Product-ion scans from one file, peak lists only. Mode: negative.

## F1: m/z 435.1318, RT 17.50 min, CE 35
367.1435;1.00 209.0793;0.97 407.1360;0.43 435.1307;0.31 325.0580;0.16 368.1469;0.13 304.9139;0.13 297.0653;0.12 243.0548;0.09 181.0844;0.07 409.1520;0.07 210.0826;0.06 408.1397;0.06 417.1202;0.05 152.9955;0.04 405.1202;0.04 339.0736;0.04 141.0917;0.04

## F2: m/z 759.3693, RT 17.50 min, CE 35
724.3302;1.00 741.3567;0.85 742.3455;0.55 644.3402;0.36 725.3328;0.35 559.2515;0.14 594.2884;0.14 479.2617;0.13 743.3438;0.13 645.3435;0.09 576.2774;0.09 432.1878;0.06 462.2351;0.05 627.3139;0.04 560.2544;0.04 707.3042;0.04

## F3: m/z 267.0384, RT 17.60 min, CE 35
209.0793;1.00 210.0828;0.07

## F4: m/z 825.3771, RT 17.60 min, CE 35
795.3648;1.00 747.3433;0.25 807.3643;0.24 796.3679;0.23 777.3544;0.13 765.3545;0.11 504.2439;0.10 759.3442;0.07 534.2539;0.07 648.3125;0.07 748.3464;0.06 808.3677;0.05 516.2442;0.04 573.2648;0.04

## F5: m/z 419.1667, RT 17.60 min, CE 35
209.0794;1.00 187.0975;0.12 210.0828;0.07

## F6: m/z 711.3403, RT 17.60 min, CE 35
647.3398;1.00 681.3276;0.92 543.3294;0.69 573.3398;0.50 696.3143;0.28 693.3279;0.27 648.3433;0.16 620.3170;0.15 544.3331;0.12 682.3290;0.11 603.3517;0.11 555.3306;0.10 574.3437;0.08 518.2993;0.08 697.3177;0.07 585.3400;0.07 694.3326;0.06 617.3286;0.04

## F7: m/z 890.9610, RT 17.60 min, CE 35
868.9462;1.00 869.4478;0.84 846.9327;0.30 869.9488;0.29 847.4345;0.26 860.4390;0.13 859.9407;0.12 847.9357;0.12 853.9423;0.08 860.9425;0.07 854.4435;0.06 838.4274;0.05 837.9272;0.04 875.9537;0.04 876.4562;0.03

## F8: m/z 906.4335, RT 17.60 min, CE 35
897.4278;1.00 897.9288;0.74 527.2577;0.31 888.9207;0.29 898.4302;0.22 889.4196;0.19 888.4217;0.18 889.9200;0.09 486.1988;0.09 528.2608;0.08 815.3893;0.06 814.8879;0.05 823.8941;0.03 824.3957;0.03 898.9337;0.03

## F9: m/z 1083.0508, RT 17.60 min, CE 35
920.3675;1.00 921.3701;0.48 1074.0413;0.17 916.5713;0.12 922.3721;0.09 1074.5447;0.08 1053.5372;0.07 1066.0352;0.05 917.5760;0.04

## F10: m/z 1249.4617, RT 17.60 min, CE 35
1000.3282;1.00 1231.4509;0.63 1213.4393;0.39 1001.3311;0.37 1232.4532;0.22 1214.4415;0.17 903.3115;0.12 1018.3366;0.11 982.3202;0.07 920.3370;0.06 904.3163;0.05 788.2857;0.04

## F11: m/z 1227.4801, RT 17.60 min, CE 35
978.3467;1.00 1209.4684;0.65 1191.4584;0.42 979.3500;0.39 1210.4716;0.23 1192.4604;0.18 960.3348;0.07 766.3033;0.05 881.3301;0.05 637.2608;0.05 898.3577;0.04

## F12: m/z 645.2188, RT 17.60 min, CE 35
435.1307;1.00 436.1339;0.11

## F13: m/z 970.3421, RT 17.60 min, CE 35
820.2777;1.00 952.3313;0.98 934.3195;0.36 821.2810;0.33 953.3331;0.29 935.3194;0.15 855.3160;0.07 740.2891;0.07 608.2356;0.06 706.2384;0.05 837.2995;0.04 838.2957;0.04 802.2669;0.03

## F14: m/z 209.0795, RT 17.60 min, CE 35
181.0844;1.00 183.1000;0.53 141.0919;0.09 182.0877;0.06

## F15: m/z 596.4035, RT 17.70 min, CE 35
469.3391;1.00 579.3755;0.81 353.2080;0.55 243.1713;0.45 580.3785;0.18 470.3423;0.17 451.3269;0.14 225.1608;0.13 450.3447;0.12 578.3912;0.11 354.2115;0.07 468.3552;0.04 244.1748;0.04 534.4020;0.03 309.2182;0.03

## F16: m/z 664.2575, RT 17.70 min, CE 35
655.2504;1.00 646.7417;0.59 655.7516;0.46 646.2453;0.46 647.2413;0.34 637.7331;0.25 638.2336;0.19 606.7425;0.11 647.7399;0.09 656.2510;0.09 607.2433;0.06 638.7347;0.06 628.7271;0.04 631.7369;0.04

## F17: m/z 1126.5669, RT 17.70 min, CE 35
920.3679;1.00 921.3710;0.48 1003.6041;0.08 922.3734;0.07 1117.5608;0.06 1109.0510;0.04 1103.0544;0.04 1118.0608;0.04 1097.0477;0.04 973.5922;0.03

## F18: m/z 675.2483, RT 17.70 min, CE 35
666.2415;1.00 657.7297;0.56 666.7426;0.42 658.2303;0.32 648.7231;0.22 657.2364;0.21 649.2241;0.17 651.2356;0.10 658.7316;0.10 667.2427;0.10 443.1526;0.08 642.7262;0.08 617.7338;0.07 536.7021;0.07 413.1422;0.07 649.7248;0.06 651.7344;0.05 420.1494;0.05

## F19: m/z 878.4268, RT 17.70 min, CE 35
860.4147;1.00 848.4152;0.55 791.3943;0.30 861.4180;0.27 773.3832;0.19 830.4034;0.19 849.4187;0.18 749.3826;0.11 816.4256;0.09 842.4048;0.08 792.3967;0.07 831.4054;0.06 774.3863;0.05 786.4146;0.04 843.4085;0.03

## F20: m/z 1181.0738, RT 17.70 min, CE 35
942.3494;1.00 943.3526;0.47 920.3672;0.45 1166.5674;0.29 1166.0664;0.29 921.3700;0.25 1167.0685;0.21 944.3556;0.09 1157.5610;0.07 1158.0627;0.06 922.3743;0.06 1167.5695;0.04

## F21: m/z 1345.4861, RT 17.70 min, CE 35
1327.4749;1.00 1309.4634;0.62 1310.4615;0.41 1328.4742;0.41 1292.4438;0.20 1230.4578;0.19 1291.4541;0.17 865.3038;0.16 1311.4462;0.07 1068.3920;0.07 1212.4457;0.07 1298.4669;0.06 1280.4504;0.06 866.3095;0.06 1293.4419;0.06 1231.4651;0.06 1274.4286;0.04

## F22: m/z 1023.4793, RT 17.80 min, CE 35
942.3499;1.00 943.3528;0.47 920.3682;0.29 921.3712;0.14 944.3553;0.08 775.4463;0.05 661.3674;0.04

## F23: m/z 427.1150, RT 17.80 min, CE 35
384.1084;1.00 385.1119;0.18 359.8705;0.10 175.0249;0.09 208.0767;0.08 113.0243;0.04 381.2277;0.03

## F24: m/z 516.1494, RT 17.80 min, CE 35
340.1168;1.00 325.0933;0.16 341.1202;0.13 498.1377;0.10

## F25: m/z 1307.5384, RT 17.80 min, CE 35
1289.5270;1.00 1271.5164;0.78 1272.5110;0.59 1290.5273;0.41 1254.4937;0.30 1253.5048;0.17 1192.5093;0.16 827.3560;0.14 1255.4919;0.12 1273.5028;0.11 1174.4998;0.07 828.3591;0.06 747.3655;0.05 1175.5021;0.05 1236.4850;0.03

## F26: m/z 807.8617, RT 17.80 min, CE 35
653.2650;1.00 653.7664;0.64 664.2559;0.44 664.7575;0.27 702.8173;0.21 654.2676;0.18 703.3186;0.14 644.2594;0.12 660.2732;0.08 665.2585;0.08 644.7609;0.07 655.2511;0.05 713.8088;0.05 660.7751;0.05 703.8198;0.04 714.3097;0.04

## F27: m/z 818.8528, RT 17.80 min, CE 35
664.2559;1.00 664.7574;0.62 675.2467;0.54 675.7485;0.37 713.8086;0.23 665.2578;0.19 714.3096;0.14 676.2502;0.11 655.2512;0.08 724.7996;0.08 671.2639;0.07 655.7526;0.06 725.3011;0.05 671.7647;0.05 666.7417;0.04 666.2410;0.03

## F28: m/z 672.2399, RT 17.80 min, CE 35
663.2331;1.00 663.7340;0.46 654.7233;0.37 654.2281;0.20 655.2218;0.18 664.2347;0.09 645.7161;0.09 646.2150;0.08 614.7274;0.08 655.7213;0.07 648.2289;0.06 443.1526;0.06 639.2220;0.05 637.2026;0.04 639.7204;0.04 648.7295;0.04 533.6937;0.03 413.1419;0.03

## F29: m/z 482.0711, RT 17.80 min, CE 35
436.0646;1.00 352.1124;0.21 437.0677;0.19 308.1225;0.17 414.8883;0.16 243.0300;0.14 438.0803;0.14 160.9769;0.08 245.0457;0.08 450.0982;0.07 146.9613;0.05 410.0492;0.04 353.1161;0.04 414.9448;0.04 309.1259;0.03 280.0913;0.03

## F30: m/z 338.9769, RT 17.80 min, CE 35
244.9900;1.00 203.0019;0.42 321.1920;0.13 242.9943;0.09 245.9935;0.07 270.9892;0.07 163.1125;0.07 321.0855;0.06 223.1085;0.04 310.9169;0.04 204.0050;0.03

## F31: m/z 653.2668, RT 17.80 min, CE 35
644.2597;1.00 635.7506;0.56 644.7607;0.48 635.2547;0.39 636.2502;0.31 626.7428;0.19 627.2434;0.13 595.7521;0.12 636.7493;0.09 645.2618;0.08 596.2534;0.06 626.2492;0.06 627.7445;0.04 617.7366;0.04 618.2377;0.04

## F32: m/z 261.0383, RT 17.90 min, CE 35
193.0504;1.00 194.0538;0.09 173.8711;0.05 84.9905;0.04 113.0218;0.03

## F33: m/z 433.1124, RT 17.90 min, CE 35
257.0798;1.00 258.0831;0.10 231.1005;0.09 378.8817;0.06 365.8884;0.06 320.9455;0.05 302.9348;0.04

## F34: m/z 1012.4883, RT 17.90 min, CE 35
1003.4805;1.00 920.3682;0.99 1003.9820;0.73 921.3711;0.55 994.9713;0.30 995.4705;0.24 775.4462;0.23 1004.4830;0.19 922.3740;0.13 995.9717;0.10 776.4493;0.09 994.4758;0.07 661.3675;0.05 840.3791;0.04

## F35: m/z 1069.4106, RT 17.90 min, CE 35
1051.3990;1.00 820.2778;0.77 1033.3888;0.42 1052.4023;0.31 821.2811;0.26 1034.3907;0.15 838.2901;0.05 740.2876;0.04 608.2352;0.03

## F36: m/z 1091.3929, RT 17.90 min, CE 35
1073.3817;1.00 842.2597;0.99 1055.3699;0.44 1074.3833;0.33 843.2625;0.29 1056.3732;0.18 860.2714;0.11 745.2441;0.09 824.2487;0.08 762.2695;0.06 630.2156;0.05 825.2520;0.05 746.2473;0.04 1072.3971;0.04 877.2955;0.04 861.2764;0.03 728.2209;0.03

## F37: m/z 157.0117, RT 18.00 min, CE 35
89.0243;1.00

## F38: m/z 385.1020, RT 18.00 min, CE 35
321.0854;1.00 339.0960;0.14 322.0888;0.13 317.1143;0.08 248.9604;0.07 316.9473;0.03

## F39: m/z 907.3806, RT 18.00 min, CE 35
846.8690;1.00 837.8637;0.85 847.3706;0.71 838.3652;0.62 821.8775;0.53 847.8733;0.41 830.8825;0.37 822.3790;0.36 838.8665;0.30 831.3886;0.23 848.3774;0.14 831.8859;0.09 822.8801;0.08 863.8620;0.07 842.8576;0.06 763.2885;0.06 665.2884;0.06 773.3436;0.05

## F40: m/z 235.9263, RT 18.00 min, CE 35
145.9307;1.00 101.9410;0.39

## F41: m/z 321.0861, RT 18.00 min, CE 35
277.0956;1.00 295.1060;0.13 278.0990;0.13 276.8963;0.10 226.0745;0.07 267.0747;0.05 174.9558;0.05

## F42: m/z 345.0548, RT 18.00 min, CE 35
277.0668;1.00 278.0703;0.09 316.9987;0.09 276.9937;0.09 234.9210;0.04

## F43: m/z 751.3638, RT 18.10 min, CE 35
729.3489;1.00 729.8503;0.68 730.3519;0.21 720.3436;0.16 720.8449;0.12 671.8356;0.11 672.3370;0.08 721.3453;0.05 693.8489;0.03

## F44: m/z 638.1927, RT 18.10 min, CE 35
551.1590;1.00 477.1223;0.21 564.1540;0.16 552.1621;0.13 570.8452;0.05 478.1255;0.04 502.8585;0.03

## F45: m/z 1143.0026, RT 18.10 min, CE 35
997.4513;1.00 997.9527;0.92 998.4538;0.38 932.9298;0.05 998.9554;0.05 933.4327;0.05 1121.5059;0.04 1121.0052;0.03

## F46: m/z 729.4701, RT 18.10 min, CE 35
693.4910;1.00 694.4941;0.35 675.4800;0.07

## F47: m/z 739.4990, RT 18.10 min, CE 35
693.4910;1.00 694.4939;0.34 692.9594;0.05

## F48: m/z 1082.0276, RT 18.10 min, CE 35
1069.5676;1.00 1070.5706;0.56 1076.4694;0.28 1058.4600;0.18 1059.4579;0.15 1071.5736;0.14 1073.0183;0.13 758.4203;0.13 1016.4384;0.11 1077.4713;0.09 1052.5084;0.08 1052.0088;0.07 1073.5190;0.07 1017.4404;0.06 1032.4790;0.06 1053.0116;0.06 1034.4490;0.06 759.4229;0.05

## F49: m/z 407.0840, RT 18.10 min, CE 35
389.0726;1.00 339.0657;0.19 390.0765;0.15 345.0832;0.11 339.0957;0.07 388.9981;0.03

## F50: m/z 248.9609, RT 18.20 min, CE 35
112.9858;1.00 154.9738;0.77 180.9124;0.59 152.9781;0.38 220.9298;0.15 180.9730;0.10 136.9324;0.07 137.0245;0.05 220.9045;0.05 203.8747;0.04 220.9978;0.03

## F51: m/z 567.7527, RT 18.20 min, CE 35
558.7461;1.00 559.2476;0.45 494.2249;0.39 552.7464;0.34 524.2355;0.27 494.7266;0.18 553.2482;0.16 549.7412;0.15 543.7412;0.12 524.7374;0.11 559.7489;0.11 550.2418;0.08 515.2299;0.07 544.2422;0.07 373.1621;0.06 553.7494;0.05 239.0671;0.05 536.7509;0.05

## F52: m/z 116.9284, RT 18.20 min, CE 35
71.0499;1.00 74.0244;0.24 73.0290;0.14 87.0446;0.09 88.0398;0.07 99.0080;0.06 98.0243;0.04

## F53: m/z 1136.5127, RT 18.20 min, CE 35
1118.4993;1.00 860.4149;0.52 989.4574;0.32 1100.4895;0.28 1119.4999;0.24 861.4176;0.10 1101.4937;0.09 1088.4875;0.07 990.4593;0.06 971.4477;0.06 773.3824;0.06 1049.4813;0.05 1074.5074;0.05 749.3824;0.05 878.4240;0.04 1106.4993;0.04

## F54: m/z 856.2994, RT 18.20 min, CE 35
838.2885;1.00 706.2350;0.32 839.2910;0.28 820.2794;0.13 707.2368;0.10 741.2742;0.09 821.2776;0.06 608.2343;0.04 723.2615;0.04

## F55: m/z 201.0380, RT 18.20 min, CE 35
89.0243;1.00

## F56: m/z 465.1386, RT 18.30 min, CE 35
397.1502;1.00 419.1322;0.91 175.0253;0.28 243.0126;0.27 398.1535;0.14 420.1355;0.12 396.9440;0.11 289.1063;0.05 328.9581;0.04

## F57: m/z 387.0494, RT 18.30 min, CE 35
227.0345;1.00 343.0587;0.20 228.0378;0.11 327.9673;0.08 341.0014;0.08 183.0447;0.05 360.9473;0.05 137.0238;0.04 369.0387;0.04 259.0244;0.04 328.9690;0.04 344.0619;0.03

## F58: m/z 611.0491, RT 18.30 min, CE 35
451.0341;1.00 473.0159;0.53 567.0268;0.22 452.0373;0.15 474.0195;0.07 472.0036;0.05 568.0314;0.05

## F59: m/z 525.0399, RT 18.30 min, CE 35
297.0375;1.00 457.9249;0.31 457.0508;0.14 298.0408;0.13 479.0323;0.12 327.9667;0.05 480.9838;0.03 458.0539;0.03 295.0219;0.03

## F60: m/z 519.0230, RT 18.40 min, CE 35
473.0160;1.00 474.0194;0.20 451.0342;0.16 359.0079;0.05 452.0376;0.03 335.9883;0.03

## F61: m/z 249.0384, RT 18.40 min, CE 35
137.0241;1.00 138.0274;0.06 112.9853;0.04 183.0446;0.04 152.9778;0.03

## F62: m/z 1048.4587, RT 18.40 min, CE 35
1030.4460;1.00 1012.4358;0.33 1031.4497;0.31 827.3560;0.19 901.4036;0.13 1013.4376;0.11 747.3671;0.09 828.3619;0.06 919.4140;0.05

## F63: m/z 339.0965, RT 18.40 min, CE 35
321.0853;1.00 322.0888;0.13 311.0711;0.04

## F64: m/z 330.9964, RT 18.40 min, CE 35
263.0085;1.00 218.9823;0.08 302.8433;0.07 264.0119;0.06 234.9329;0.04 271.0632;0.03

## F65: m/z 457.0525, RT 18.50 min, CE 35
297.0380;1.00 327.9674;0.18 298.0413;0.12 412.9280;0.06 296.0258;0.04

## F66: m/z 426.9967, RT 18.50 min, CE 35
380.9901;1.00 381.9936;0.13 359.0081;0.08 383.0196;0.07 333.0091;0.06 334.9845;0.04 359.8709;0.04 401.0312;0.04

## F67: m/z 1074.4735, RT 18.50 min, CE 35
1056.4624;1.00 1057.4652;0.35 827.3566;0.17 1038.4520;0.12 828.3589;0.06 747.3657;0.03

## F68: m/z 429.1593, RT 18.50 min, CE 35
349.2020;1.00 350.2054;0.19

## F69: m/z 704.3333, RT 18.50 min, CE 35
695.3252;1.00 695.8266;0.58 696.3278;0.11 305.0883;0.04

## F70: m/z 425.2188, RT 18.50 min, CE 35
349.2019;1.00 350.2054;0.15 357.9127;0.10 356.8296;0.09 379.2124;0.07 294.8854;0.07 288.9369;0.06 356.9591;0.05 357.8756;0.04 357.0507;0.04 356.9010;0.03

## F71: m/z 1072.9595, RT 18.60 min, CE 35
1055.4447;1.00 1055.9437;0.71 1054.9470;0.60 1056.4429;0.27 1046.9353;0.14 1032.4531;0.14 925.4265;0.12 1046.4362;0.12 1031.9521;0.11 1011.9316;0.10 1032.9532;0.09 1023.4464;0.09 1011.4304;0.09 1047.4349;0.08 1023.9460;0.07 827.4255;0.07 1012.4309;0.06 1022.9476;0.06

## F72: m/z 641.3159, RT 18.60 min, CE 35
597.2880;1.00 623.3035;0.38 355.1620;0.22 579.2755;0.18 598.2910;0.16 540.2668;0.16 399.1877;0.10 522.2570;0.06 624.3062;0.05 611.2441;0.04 298.1399;0.03 580.2806;0.03

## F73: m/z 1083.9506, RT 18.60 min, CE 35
1066.4347;1.00 1066.9336;0.70 1065.9373;0.64 1067.4312;0.24 1043.4434;0.17 1042.9427;0.15 1022.9227;0.13 1022.4220;0.12 925.4255;0.10 1043.9415;0.10 1057.9247;0.09 1034.4370;0.09 1057.4258;0.08 827.4263;0.08 1051.9424;0.07 1031.9274;0.07 1034.9362;0.07 1052.4478;0.07

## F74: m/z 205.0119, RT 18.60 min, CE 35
137.0242;1.00 138.0275;0.06 177.0041;0.03
